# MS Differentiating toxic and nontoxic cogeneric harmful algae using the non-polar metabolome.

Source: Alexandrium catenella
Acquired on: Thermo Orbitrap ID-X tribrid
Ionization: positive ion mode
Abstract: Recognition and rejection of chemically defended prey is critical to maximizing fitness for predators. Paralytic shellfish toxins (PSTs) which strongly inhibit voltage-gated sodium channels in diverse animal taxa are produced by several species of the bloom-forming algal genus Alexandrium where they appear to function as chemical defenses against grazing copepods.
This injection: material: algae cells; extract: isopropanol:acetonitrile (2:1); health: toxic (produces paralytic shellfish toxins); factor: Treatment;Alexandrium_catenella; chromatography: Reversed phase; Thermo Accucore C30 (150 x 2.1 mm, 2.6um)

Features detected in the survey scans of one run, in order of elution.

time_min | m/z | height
5.29 | 1056.807 | 6.5e5
5.29 | 1837.194 | 4.1e5
5.30 | 912.538 | 3.2e6
5.30 | 1522.011 | 2.1e6
5.30 | 1838.197 | 8.5e5
5.30 | 1545.087 | 6.5e5
5.30 | 966.682 | 5.1e5
5.30 | 982.627 | 4.7e5
5.30 | 173.449 | 4.5e5
5.30 | 848.640 | 4.0e5
5.30 | 681.468 | 3.9e5
5.30 | 1142.823 | 3.6e5
5.30 | 1483.021 | 3.6e5
5.31 | 1010.658 | 3.7e6
5.31 | 1818.068 | 1.7e6
5.31 | 1088.834 | 1.6e6
5.31 | 954.595 | 1.1e6
5.31 | 894.529 | 6.6e5
5.32 | 634.541 | 3.4e6
5.33 | 934.520 | 4.1e5
5.33 | 1840.050 | 3.8e5
5.33 | 999.507 | 3.6e5
5.34 | 998.648 | 1.4e6
5.34 | 639.496 | 5.8e5
5.34 | 1114.849 | 4.1e5
5.34 | 1548.027 | 4.1e5
5.35 | 748.594 | 4.5e5
5.36 | 922.713 | 2.6e6
5.36 | 1572.026 | 5.5e5
5.36 | 1377.885 | 3.7e5
5.38 | 714.521 | 8.2e5
5.38 | 952.724 | 6.0e5
5.38 | 994.771 | 3.7e5
5.39 | 970.567 | 1.1e6
5.39 | 526.519 | 8.0e5
5.39 | 679.470 | 6.8e5
5.39 | 1376.882 | 4.6e5
5.39 | 685.552 | 4.0e5
5.39 | 1304.003 | 3.0e6
5.39 | 924.693 | 7.0e5
